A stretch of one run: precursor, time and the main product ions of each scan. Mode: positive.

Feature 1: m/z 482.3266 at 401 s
(95.0506,637)
(121.1031,603)
(146.1006,413)
(165.1322,551)
(169.1675,422)
(175.1502,396)
(187.1473,405)
(191.1457,448)
(195.1059,413)
(201.1264,465)
(203.1366,448)
(205.1339,508)
(208.1240,405)
(218.1421,405)
(218.2038,396)
(220.2236,413)
(223.0836,413)
(243.1390,525)
(253.1819,559)
(255.2015,439)
(258.1453,542)
(291.1931,646)
(310.2086,525)
(321.2427,749)
(329.1288,405)
(367.2070,430)
(388.3242,439)
(418.2607,517)
(421.2653,473)
(423.3290,500)
(425.2934,999)
(425.3272,465)
(436.3860,430)
(479.3286,740)
(479.8220,465)
(480.3326,895)

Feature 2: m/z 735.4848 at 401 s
(95.0875,543)
(104.1072,266)
(107.1030,333)
(136.0844,266)
(159.0811,307)
(173.1348,318)
(193.0917,318)
(209.0488,277)
(218.0335,287)
(235.1407,271)
(255.1856,302)
(268.2362,307)
(273.1939,266)
(325.2714,271)
(337.1683,348)
(381.7608,287)
(393.2222,394)
(409.2364,297)
(436.0455,277)
(437.2162,384)
(438.2191,533)
(449.2915,348)
(482.3037,312)
(514.7521,302)
(547.3535,722)
(548.3624,333)
(617.3823,343)
(636.4268,302)
(671.4152,302)
(676.3710,277)
(713.4883,312)
(717.4286,302)
(718.4553,405)
(731.4472,353)
(733.4512,999)
(733.5769,271)

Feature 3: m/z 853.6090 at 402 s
(107.0845,566)
(111.0805,464)
(147.1191,724)
(149.0648,527)
(153.0981,448)
(163.1200,480)
(169.1003,511)
(171.0991,472)
(184.0730,826)
(197.1528,425)
(264.1989,425)
(347.1292,425)
(349.2108,661)
(353.2276,456)
(437.2008,519)
(438.2784,448)
(457.3002,441)
(463.0183,441)
(523.3413,598)
(539.3350,535)
(543.3312,433)
(547.2471,543)
(547.3741,433)
(563.3312,472)
(657.1976,496)
(663.4093,543)
(671.4052,472)
(722.4724,441)
(755.4348,511)
(779.5588,472)
(807.9982,842)
(845.0248,425)
(849.5496,472)
(850.4708,810)
(851.5560,999)
(852.0626,425)

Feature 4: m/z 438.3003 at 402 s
(48.0263,390)
(93.8678,572)
(107.0455,518)
(115.0557,399)
(121.1016,508)
(135.0864,490)
(137.1024,409)
(139.1099,463)
(139.9979,436)
(149.0939,399)
(159.1127,590)
(175.1529,508)
(207.0982,436)
(211.2050,409)
(216.8518,409)
(237.1087,463)
(259.1560,463)
(262.1321,463)
(265.1058,508)
(265.1382,390)
(265.1802,399)
(265.2515,409)
(270.2299,500)
(276.2784,445)
(296.8433,399)
(297.1003,436)
(313.2457,454)
(317.2496,427)
(402.3842,409)
(418.2993,436)
(421.3063,726)
(434.9749,390)
(435.2687,436)
(435.3054,536)
(436.3095,999)

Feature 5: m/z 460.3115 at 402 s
(97.0993,244)
(109.1045,239)
(143.0782,239)
(147.1143,229)
(153.0732,278)
(153.0924,999)
(157.0984,522)
(173.0983,244)
(175.0740,234)
(175.1503,444)
(183.0943,263)
(192.1313,239)
(193.2051,273)
(199.1515,249)
(205.1426,273)
(216.1766,253)
(219.1537,278)
(231.1133,253)
(285.2440,356)
(291.1898,253)
(299.2189,317)
(315.1489,468)
(319.1901,239)
(329.2155,229)
(332.2025,292)
(343.1872,292)
(351.2390,263)
(369.3522,244)
(371.3345,229)
(379.3325,229)
(415.3548,770)
(416.3648,478)
(425.3774,268)
(442.3256,317)
(457.3233,292)
(458.3440,409)

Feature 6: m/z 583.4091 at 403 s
(129.0671,365)
(132.0870,270)
(133.0992,260)
(153.1273,227)
(174.0388,223)
(179.1123,251)
(181.0844,407)
(213.1714,227)
(231.1026,251)
(249.1777,227)
(265.1122,265)
(267.1170,251)
(267.2666,232)
(271.1296,260)
(273.1852,256)
(293.1375,265)
(298.1570,237)
(313.2633,393)
(319.2220,474)
(321.1970,223)
(329.1918,251)
(331.3007,241)
(339.0259,284)
(339.2859,223)
(366.1375,223)
(390.2546,275)
(399.9506,246)
(401.3119,223)
(406.1828,237)
(483.3788,223)
(541.3041,279)
(565.2202,279)
(565.4085,270)
(580.3914,336)
(580.4275,445)
(581.3520,999)

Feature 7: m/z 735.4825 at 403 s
(97.1012,493)
(109.1059,654)
(121.0576,327)
(133.1037,395)
(139.0888,345)
(153.1421,351)
(155.1059,321)
(165.0928,345)
(171.0996,389)
(174.9872,327)
(193.1277,376)
(212.1003,543)
(215.9274,321)
(233.0734,339)
(245.1264,339)
(267.1118,432)
(275.2084,351)
(321.2489,660)
(335.1849,456)
(337.2816,351)
(353.2133,321)
(389.2321,339)
(404.2853,333)
(417.2304,450)
(433.2099,419)
(515.2894,364)
(535.3177,376)
(547.3583,999)
(549.3359,401)
(633.4205,345)
(715.4581,481)
(716.4498,395)
(717.4445,432)
(731.4625,746)
(732.4920,635)
(733.4669,993)

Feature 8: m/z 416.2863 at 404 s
(109.1025,690)
(129.0942,675)
(133.1012,631)
(135.1026,999)
(141.1329,690)
(144.0957,720)
(155.1122,661)
(161.0476,675)
(163.1465,675)
(184.0643,646)
(201.1604,631)
(203.1820,720)
(221.1513,675)
(227.0605,661)
(228.2246,631)
(229.1960,778)
(233.0263,778)
(246.2275,720)
(274.2658,631)
(275.1722,720)
(290.1830,749)
(302.1950,646)
(312.7181,690)
(321.2683,911)
(327.3096,911)
(354.2307,646)
(365.3579,764)
(373.2256,646)
(375.6813,749)
(376.3137,675)
(385.2230,720)
(392.2726,631)
(398.2822,852)
(400.2849,661)
(413.2614,955)
(413.3309,675)

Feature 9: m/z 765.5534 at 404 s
(119.0943,441)
(121.0995,535)
(147.1211,457)
(153.0978,519)
(157.1024,441)
(169.0900,457)
(199.1488,418)
(209.1323,441)
(213.1152,449)
(221.1572,411)
(227.1324,759)
(251.1610,581)
(295.1191,403)
(297.2204,403)
(298.3013,426)
(329.2444,441)
(350.0215,449)
(351.2205,473)
(368.2906,403)
(376.4256,403)
(413.2562,426)
(435.2674,650)
(467.2708,542)
(468.3332,418)
(519.3874,650)
(528.7425,418)
(597.8541,411)
(616.4739,496)
(665.7287,434)
(700.5973,418)
(761.0367,496)
(761.4609,473)
(761.4951,457)
(762.4144,682)
(762.4991,511)
(763.4848,999)

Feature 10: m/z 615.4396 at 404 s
(78.8785,635)
(105.0753,588)
(109.0672,552)
(119.8877,611)
(133.0966,599)
(137.0559,646)
(149.0964,552)
(154.1330,611)
(159.1143,705)
(161.1348,599)
(163.1567,635)
(167.0687,552)
(170.1155,599)
(171.1052,635)
(175.8537,576)
(191.0703,564)
(199.1488,564)
(203.1877,599)
(227.1444,599)
(261.1639,658)
(277.2014,682)
(285.1004,576)
(317.1364,552)
(317.1740,576)
(341.1604,646)
(356.0783,835)
(363.2143,588)
(379.3301,599)
(399.3703,646)
(426.3565,717)
(475.3223,646)
(500.2870,588)
(583.3752,576)
(583.4137,811)
(613.3818,999)
(613.3932,776)

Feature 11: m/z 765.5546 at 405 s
(145.0989,419)
(231.1329,333)
(301.1691,390)
(475.3026,324)
(761.4464,500)
(763.4700,999)

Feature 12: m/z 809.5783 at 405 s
(104.1032,181)
(106.0704,154)
(111.0826,157)
(124.9392,154)
(137.0908,163)
(147.1216,315)
(184.0745,999)
(189.1058,198)
(241.1957,157)
(283.0223,172)
(285.1776,166)
(291.1502,186)
(312.7567,186)
(351.7088,157)
(357.0170,166)
(357.1974,157)
(415.2481,163)
(425.2626,166)
(433.3093,166)
(439.2073,172)
(453.2712,175)
(465.3332,219)
(466.3419,236)
(481.2977,224)
(509.2672,166)
(515.2985,198)
(529.3005,160)
(599.2844,169)
(621.4113,186)
(757.5406,157)
(771.5564,189)
(792.5103,169)
(805.5096,181)
(806.5052,265)
(807.4758,306)
(807.5322,399)

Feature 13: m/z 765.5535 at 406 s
(109.1024,282)
(133.0349,287)
(143.0900,519)
(161.0627,287)
(165.1643,282)
(177.1429,276)
(189.0920,276)
(198.1509,309)
(207.1154,442)
(209.1293,298)
(211.1125,414)
(225.1347,337)
(239.0540,276)
(239.1309,276)
(239.1616,364)
(268.1646,386)
(273.1471,287)
(283.0505,348)
(305.1720,276)
(309.1227,293)
(323.1120,348)
(332.0938,293)
(334.2135,276)
(336.1832,282)
(370.1934,276)
(391.2766,486)
(428.2367,287)
(435.2794,298)
(437.3256,397)
(449.7427,397)
(649.4359,397)
(726.9316,287)
(761.4861,442)
(762.4865,999)
(763.4395,491)
(763.4858,839)

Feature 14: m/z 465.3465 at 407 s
(56.0272,481)
(107.0475,518)
(107.0845,379)
(121.0007,444)
(123.0745,453)
(155.0998,536)
(156.0895,444)
(165.1298,435)
(166.0728,435)
(167.1021,619)
(173.1346,389)
(175.1108,333)
(175.1450,333)
(189.1659,546)
(197.1333,342)
(201.1236,425)
(205.2080,574)
(211.0952,389)
(212.0931,351)
(223.1519,407)
(227.0604,518)
(229.1839,407)
(241.1987,583)
(245.1494,342)
(287.2634,389)
(338.2098,370)
(343.2902,462)
(349.2702,342)
(363.1375,342)
(366.1488,389)
(382.3167,351)
(385.3243,361)
(429.3238,416)
(433.2222,518)
(463.2905,361)
(463.3216,999)

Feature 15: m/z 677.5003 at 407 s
(171.1155,564)
(349.2673,728)
(377.2422,564)
(675.4432,999)

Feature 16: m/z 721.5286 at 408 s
(63.0505,310)
(103.9794,300)
(109.0692,290)
(111.0448,281)
(133.1049,458)
(155.0756,281)
(177.8317,300)
(197.0763,320)
(245.1868,359)
(249.1113,541)
(249.2138,285)
(253.1977,281)
(265.1834,290)
(275.1127,330)
(278.1821,295)
(279.2345,271)
(283.1581,285)
(307.1933,276)
(317.1397,276)
(347.1772,335)
(359.2899,266)
(362.2020,271)
(363.2074,418)
(419.2412,320)
(423.2508,404)
(451.2621,394)
(495.2533,349)
(507.3929,320)
(537.3547,330)
(546.3123,285)
(547.3661,310)
(561.3720,271)
(663.4265,335)
(701.4523,290)
(717.4526,640)
(719.4517,999)

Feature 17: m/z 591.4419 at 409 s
(107.0486,51)
(157.1021,47)
(163.1476,30)
(317.1714,53)
(411.3620,999)
(412.3645,377)
(413.3678,59)
(429.3754,36)
(589.4261,225)

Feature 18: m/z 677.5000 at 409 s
(72.8747,123)
(123.1231,182)
(151.1134,123)
(173.9759,118)
(180.8945,156)
(210.0910,134)
(233.1447,162)
(236.1024,118)
(275.2072,153)
(279.1616,182)
(295.1976,151)
(321.1493,140)
(323.3533,121)
(329.2732,153)
(347.2026,121)
(349.2702,445)
(350.2749,256)
(351.2852,149)
(353.2617,248)
(354.2751,142)
(363.2226,160)
(415.2870,131)
(433.2999,162)
(438.3576,136)
(484.4463,153)
(491.3435,147)
(519.3514,162)
(523.3080,123)
(533.3066,160)
(539.4182,160)
(561.3276,193)
(598.4057,175)
(658.7433,121)
(674.3094,140)
(674.4612,289)
(675.4434,999)

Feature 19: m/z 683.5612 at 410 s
(101.0639,44)
(136.1193,40)
(142.1591,40)
(146.8347,45)
(159.1153,40)
(163.0424,40)
(184.0754,40)
(191.1055,40)
(214.1777,45)
(247.0713,40)
(261.1303,54)
(277.1848,40)
(284.1643,40)
(293.2131,50)
(347.1700,41)
(349.2731,95)
(353.2661,999)
(354.2703,240)
(355.2643,65)
(357.2049,51)
(373.2217,61)
(387.2029,57)
(428.3150,42)
(448.2765,44)
(492.3171,46)
(494.3754,41)
(494.8221,42)
(501.3328,56)
(537.3431,67)
(613.4124,56)
(635.4442,45)
(665.4205,41)
(680.4280,69)
(680.4459,57)
(680.4963,99)
(681.4282,135)

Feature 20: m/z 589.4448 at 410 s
(107.0471,75)
(109.1006,71)
(122.1014,41)
(135.0795,46)
(135.1155,48)
(149.1342,42)
(157.0972,58)
(175.1104,80)
(197.1361,44)
(223.1490,41)
(229.1606,41)
(253.1994,57)
(272.1982,44)
(313.1719,52)
(317.1703,141)
(318.1692,57)
(319.1712,54)
(394.3589,42)
(411.3612,999)
(411.4420,41)
(412.3639,378)
(429.3674,81)
(587.3599,48)
(587.3982,66)

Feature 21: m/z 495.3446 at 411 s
(102.0178,398)
(109.1034,326)
(119.0856,282)
(121.0599,319)
(126.1022,340)
(137.0584,319)
(137.0908,319)
(142.1757,290)
(151.0673,290)
(155.1197,384)
(159.0802,384)
(159.1103,304)
(172.1342,420)
(183.0637,594)
(187.0876,297)
(187.1528,304)
(191.1046,435)
(203.1735,290)
(211.0880,565)
(239.2417,282)
(293.0184,406)
(317.1753,435)
(321.1329,304)
(334.2087,290)
(363.2400,319)
(371.7946,362)
(378.1367,312)
(432.3040,282)
(435.2903,398)
(435.3264,304)
(451.3258,391)
(454.3260,340)
(467.2773,355)
(477.2860,290)
(480.3538,282)
(493.3389,999)

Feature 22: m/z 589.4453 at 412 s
(97.0307,235)
(107.0846,283)
(109.0983,250)
(135.0865,195)
(145.1014,191)
(158.1010,360)
(159.0877,202)
(191.1788,323)
(199.1024,206)
(203.1083,209)
(227.1388,195)
(237.1118,250)
(259.1112,224)
(308.1806,220)
(313.1859,202)
(317.1735,999)
(317.2143,239)
(319.0764,220)
(321.1685,191)
(330.0712,191)
(384.2050,206)
(411.3654,999)
(412.3666,349)
(457.2937,195)
(457.4724,209)
(511.2708,220)
(519.9450,202)
(526.7644,231)
(544.0142,220)
(551.4047,198)
(571.8192,209)
(575.3435,297)
(587.3782,485)
(587.6736,209)
(587.9158,316)

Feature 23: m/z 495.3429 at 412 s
(58.0229,307)
(107.0825,366)
(115.0451,281)
(132.0871,281)
(140.0779,346)
(140.8557,333)
(149.1356,327)
(160.1278,307)
(171.1156,359)
(181.0604,294)
(181.1166,261)
(186.1313,274)
(189.1742,353)
(191.0304,294)
(191.0963,287)
(198.1398,281)
(225.1766,307)
(229.1178,287)
(235.1683,268)
(243.1206,411)
(253.0333,307)
(259.1753,274)
(309.1729,313)
(311.2498,281)
(327.1909,261)
(355.2757,274)
(363.2589,274)
(364.3665,353)
(377.2363,287)
(379.2125,300)
(381.3221,333)
(382.2780,287)
(475.3152,294)
(476.8734,287)
(492.3317,300)
(493.3306,999)

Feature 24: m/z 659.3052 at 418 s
(56.0555,437)
(96.0440,473)
(119.0832,482)
(133.0996,437)
(145.1105,508)
(151.0788,419)
(157.0974,500)
(176.9948,473)
(197.1473,446)
(211.0931,428)
(217.1477,526)
(249.1368,428)
(255.1127,455)
(307.8630,500)
(317.1774,999)
(317.2391,491)
(321.1721,428)
(329.1686,491)
(332.1591,446)
(343.2351,428)
(347.2567,437)
(361.1944,678)
(385.2581,446)
(385.3518,419)
(391.2060,419)
(401.1965,437)
(401.2249,642)
(421.2881,500)
(463.2945,508)
(481.7539,419)
(493.2574,428)
(501.3372,544)
(645.4098,455)
(655.4249,535)
(657.3961,821)
(657.4575,848)

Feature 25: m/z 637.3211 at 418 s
(98.9836,264)
(105.0815,188)
(133.1005,199)
(136.0904,170)
(139.1099,144)
(147.1162,805)
(147.1433,157)
(148.1194,167)
(151.0185,204)
(157.0650,136)
(163.0162,222)
(197.0999,139)
(236.9649,139)
(247.0463,149)
(257.0591,160)
(257.1655,191)
(260.9950,165)
(263.0893,144)
(323.1495,178)
(335.1840,199)
(337.0226,999)
(337.0678,207)
(338.0295,194)
(349.2555,141)
(351.2168,180)
(369.7231,170)
(393.0869,941)
(469.1118,424)
(513.3142,149)
(525.1815,562)
(526.1757,149)
(581.2387,941)
(582.2321,520)
(634.4418,395)
(635.4041,314)
(635.4431,332)

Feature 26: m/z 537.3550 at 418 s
(99.0826,389)
(107.0887,444)
(109.0651,490)
(109.1004,481)
(133.0671,509)
(149.1401,407)
(161.9194,407)
(177.0900,481)
(185.1045,407)
(201.8830,407)
(209.1121,583)
(225.0739,934)
(235.0799,416)
(239.1433,389)
(257.0443,777)
(267.1659,472)
(278.2386,444)
(279.0777,500)
(279.1616,407)
(293.2023,426)
(297.1312,472)
(297.2512,416)
(363.1490,518)
(367.2114,426)
(393.2816,527)
(405.6860,398)
(429.2574,453)
(444.7174,407)
(453.9658,453)
(457.3468,749)
(477.3501,564)
(534.3743,435)
(535.3190,564)
(535.3638,999)
(535.3816,814)
(535.4489,444)

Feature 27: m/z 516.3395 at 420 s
(109.1004,435)
(111.0910,495)
(121.0664,410)
(127.0685,435)
(173.0957,504)
(173.1585,444)
(177.1615,470)
(179.1070,419)
(189.1304,435)
(190.1683,419)
(192.1865,453)
(197.0803,427)
(201.1462,470)
(201.1660,649)
(211.0651,427)
(221.1188,624)
(225.0751,435)
(225.7858,435)
(259.2361,495)
(261.1404,419)
(279.2114,427)
(303.3091,419)
(313.2788,410)
(314.2779,666)
(321.2307,444)
(342.2007,410)
(353.2508,504)
(400.1615,504)
(447.3128,478)
(455.3651,717)
(477.5337,487)
(497.3391,495)
(499.3662,692)
(513.3417,973)
(513.3689,999)
(514.3542,624)

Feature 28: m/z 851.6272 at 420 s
(92.0235,406)
(133.0992,468)
(147.1216,437)
(150.1006,414)
(161.1309,406)
(169.1003,398)
(169.1184,398)
(171.1045,398)
(176.1122,429)
(179.0670,445)
(189.1222,422)
(193.0144,398)
(217.1624,406)
(226.1774,437)
(262.1966,406)
(265.1609,694)
(265.1997,406)
(268.2591,570)
(325.2800,476)
(336.1104,453)
(337.1115,453)
(363.2172,437)
(463.3021,429)
(465.3142,570)
(489.2861,445)
(586.3377,414)
(677.5201,468)
(685.9054,429)
(760.0715,422)
(786.0520,406)
(807.9973,570)
(816.0270,429)
(847.5446,593)
(848.5107,640)
(848.5671,914)
(849.5392,999)

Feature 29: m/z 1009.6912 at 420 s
(98.0776,559)
(127.0777,510)
(133.0996,519)
(139.1146,519)
(151.0111,579)
(153.0994,609)
(159.0802,529)
(181.0871,639)
(209.1466,659)
(215.1830,519)
(221.1632,539)
(223.1359,759)
(228.8710,539)
(277.1438,519)
(291.1594,679)
(302.2918,569)
(309.2848,539)
(313.2669,729)
(327.1549,539)
(438.2494,569)
(456.3077,619)
(461.2851,519)
(504.4232,669)
(564.2596,569)
(579.3021,549)
(593.3068,669)
(603.3563,559)
(700.6762,539)
(808.4326,659)
(995.5283,529)
(1005.6197,999)
(1005.6872,629)
(1006.6435,669)
(1007.6127,629)
(1007.6602,679)
(1007.7018,819)

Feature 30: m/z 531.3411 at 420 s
(57.9669,146)
(123.0878,181)
(126.0642,143)
(145.1024,161)
(155.0107,137)
(171.1260,170)
(175.1503,146)
(188.1414,143)
(198.9860,155)
(201.1538,190)
(202.1572,128)
(211.1357,193)
(213.0442,134)
(233.1187,390)
(236.1360,128)
(238.1142,143)
(239.1740,152)
(275.1656,161)
(285.1910,140)
(291.1933,131)
(315.1740,128)
(321.2405,229)
(332.2969,158)
(333.1612,128)
(339.2054,134)
(349.2035,134)
(360.1689,134)
(385.2230,241)
(419.2761,146)
(439.3074,128)
(451.3905,172)
(494.8221,134)
(511.3427,149)
(515.3030,140)
(529.3477,425)
(531.3428,999)

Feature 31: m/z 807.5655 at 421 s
(91.0703,331)
(96.1259,372)
(125.0926,532)
(139.1076,331)
(149.1425,349)
(165.1261,437)
(184.0713,508)
(193.1084,349)
(193.1667,384)
(209.0776,319)
(209.1208,408)
(215.1392,319)
(227.1294,337)
(237.1486,325)
(257.1942,337)
(291.2001,479)
(301.1484,361)
(332.1410,337)
(347.2775,319)
(349.1726,473)
(361.1584,437)
(429.9793,378)
(437.2009,479)
(467.2729,319)
(481.3460,366)
(490.4305,331)
(594.5959,372)
(621.3518,343)
(681.4424,561)
(791.5209,378)
(803.4858,579)
(803.5613,544)
(804.0227,325)
(804.5055,408)
(805.4520,544)
(805.5067,999)

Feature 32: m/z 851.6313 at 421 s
(98.8828,325)
(109.0817,308)
(121.0664,308)
(124.9992,537)
(165.0956,314)
(203.1877,565)
(227.1324,400)
(233.0709,480)
(239.1341,320)
(262.1322,451)
(275.1602,445)
(287.1691,320)
(293.2045,320)
(299.1262,331)
(337.2708,320)
(351.2205,371)
(372.2472,400)
(423.2883,325)
(461.3810,314)
(485.3528,325)
(505.3392,314)
(546.3405,360)
(581.3453,325)
(626.4183,382)
(655.9697,348)
(661.3694,645)
(663.4167,314)
(709.4363,417)
(717.4409,394)
(807.9874,623)
(835.5557,382)
(847.5145,428)
(848.5078,377)
(848.5585,491)
(848.5984,342)
(849.5674,999)

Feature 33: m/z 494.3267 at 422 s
(94.0683,315)
(104.1093,376)
(113.0636,308)
(117.0911,397)
(141.0517,356)
(148.1146,315)
(151.0722,328)
(153.1200,335)
(163.0830,472)
(169.0486,602)
(173.1375,363)
(209.1093,404)
(215.1830,397)
(217.1448,637)
(227.0635,732)
(227.1324,322)
(231.1813,308)
(239.0510,369)
(275.1953,322)
(285.2365,322)
(301.8114,322)
(307.1517,315)
(313.2726,363)
(339.2714,376)
(347.2219,582)
(375.2960,342)
(377.2363,342)
(381.3182,322)
(395.3389,335)
(414.0681,356)
(435.3235,356)
(477.4120,417)
(491.3325,999)
(492.2935,335)
(492.3358,828)
(492.8159,417)

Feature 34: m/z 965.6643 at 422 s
(147.0789,549)
(157.0850,381)
(218.0923,312)
(227.0935,450)
(227.1380,350)
(234.0930,399)
(249.1928,325)
(279.1981,368)
(298.1399,399)
(321.2020,318)
(383.2662,325)
(389.2576,362)
(416.3900,362)
(425.1848,325)
(461.3169,312)
(461.3468,318)
(465.2482,474)
(493.3515,325)
(495.3357,399)
(503.2983,362)
(517.3108,344)
(518.8709,344)
(521.3436,425)
(549.3540,462)
(561.3751,462)
(579.3859,350)
(591.3128,350)
(607.3978,500)
(788.5295,325)
(795.4887,450)
(961.5753,437)
(963.5677,999)
(963.6161,350)
(963.6343,506)
(963.6606,350)
(963.6834,325)

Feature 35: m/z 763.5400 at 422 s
(143.0853,360)
(149.0964,582)
(151.0722,398)
(151.1064,323)
(179.0724,316)
(189.2316,379)
(199.1095,367)
(212.1077,373)
(217.1213,323)
(328.1556,392)
(365.1395,386)
(381.1823,594)
(382.1574,386)
(391.2142,500)
(407.2436,373)
(410.2188,367)
(412.4026,341)
(423.2403,323)
(425.2299,386)
(447.2750,398)
(450.9921,323)
(472.3764,367)
(483.2583,335)
(491.3205,398)
(502.3574,341)
(529.3737,323)
(533.2930,323)
(549.4965,329)
(584.4407,367)
(651.4802,335)
(661.4666,323)
(759.4599,367)
(759.5085,576)
(760.4719,563)
(761.4973,999)
(761.5626,386)

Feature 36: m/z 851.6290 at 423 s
(109.0983,691)
(119.0878,398)
(124.0804,413)
(147.1191,646)
(152.0563,601)
(155.0775,398)
(164.9293,420)
(193.1111,420)
(195.1085,413)
(197.0775,571)
(233.1103,390)
(263.0892,398)
(307.1097,390)
(321.1898,390)
(329.2335,398)
(377.1049,413)
(457.2904,398)
(463.2151,398)
(471.9745,390)
(477.2443,390)
(490.2949,473)
(508.3728,428)
(545.3427,405)
(561.3776,593)
(651.4445,435)
(659.4478,518)
(760.2249,390)
(807.9899,743)
(809.0124,405)
(833.9847,390)
(836.5595,390)
(847.5283,999)
(847.5881,420)
(848.5336,601)
(849.5261,849)
(849.5865,931)

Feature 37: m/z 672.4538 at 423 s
(95.0487,479)
(109.0982,437)
(109.8557,437)
(124.9969,462)
(141.0894,445)
(151.0721,495)
(153.0953,462)
(163.1091,621)
(169.0977,453)
(195.1309,453)
(202.1628,479)
(203.1026,546)
(205.0799,470)
(211.0952,487)
(226.1043,495)
(228.1465,479)
(256.1459,479)
(304.1524,445)
(306.1678,546)
(310.1701,453)
(311.2568,462)
(347.1699,479)
(347.2477,605)
(401.2198,731)
(401.2298,647)
(574.2944,537)
(591.6125,453)
(604.3531,504)
(606.1290,554)
(607.0497,563)
(635.4492,521)
(638.4642,638)
(668.4515,563)
(669.3654,546)
(669.4410,806)
(670.4327,999)

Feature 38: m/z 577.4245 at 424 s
(97.1012,242)
(106.0335,229)
(109.1045,229)
(121.1058,217)
(121.1255,200)
(125.0570,204)
(138.1055,247)
(145.0665,213)
(147.1167,217)
(149.1005,247)
(151.1088,208)
(155.1072,221)
(170.1726,272)
(189.2261,234)
(207.0868,200)
(249.1134,251)
(263.0634,217)
(267.1149,204)
(277.1881,200)
(283.2298,204)
(296.1824,200)
(297.2134,221)
(298.8991,217)
(306.1765,238)
(314.2810,200)
(320.2319,217)
(325.2656,204)
(327.2123,234)
(335.1776,208)
(339.2823,234)
(347.2403,238)
(349.1997,208)
(395.3704,204)
(511.3066,238)
(561.4240,225)
(575.3849,999)

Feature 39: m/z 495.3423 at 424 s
(72.9249,338)
(95.0836,385)
(108.0911,385)
(109.9348,440)
(127.0753,346)
(131.0855,338)
(145.0592,464)
(147.1166,314)
(153.0510,370)
(159.0926,433)
(163.0765,377)
(163.1134,314)
(167.1200,314)
(177.0899,314)
(177.1398,370)
(183.0889,362)
(185.1318,330)
(199.1430,401)
(201.1589,377)
(209.1264,448)
(213.1079,323)
(227.0304,346)
(229.1146,354)
(266.1817,346)
(281.2285,346)
(321.3145,362)
(326.2776,338)
(343.1759,464)
(377.2785,346)
(382.2816,338)
(416.7672,480)
(424.2828,323)
(481.3188,346)
(493.2792,425)
(493.3510,999)
(493.5796,417)

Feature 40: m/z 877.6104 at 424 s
(107.0804,312)
(127.1179,290)
(135.1210,324)
(137.1000,295)
(149.1012,329)
(153.0903,284)
(173.0956,312)
(191.1072,318)
(217.1534,352)
(223.1270,324)
(229.1226,329)
(265.1392,301)
(268.1808,295)
(293.1476,295)
(323.1529,324)
(372.2508,307)
(373.0954,318)
(377.6996,295)
(394.2402,290)
(419.2486,596)
(433.2759,295)
(449.2831,295)
(461.2098,290)
(480.3012,307)
(493.2968,318)
(495.3528,318)
(533.3844,488)
(549.3609,352)
(552.4134,329)
(577.3450,290)
(616.4092,284)
(873.5482,375)
(874.5225,539)
(874.5820,307)
(875.5516,596)
(875.5821,999)

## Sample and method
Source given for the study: LapTop
Acquired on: maXis
Study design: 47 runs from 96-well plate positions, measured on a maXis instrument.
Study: LapTop v2
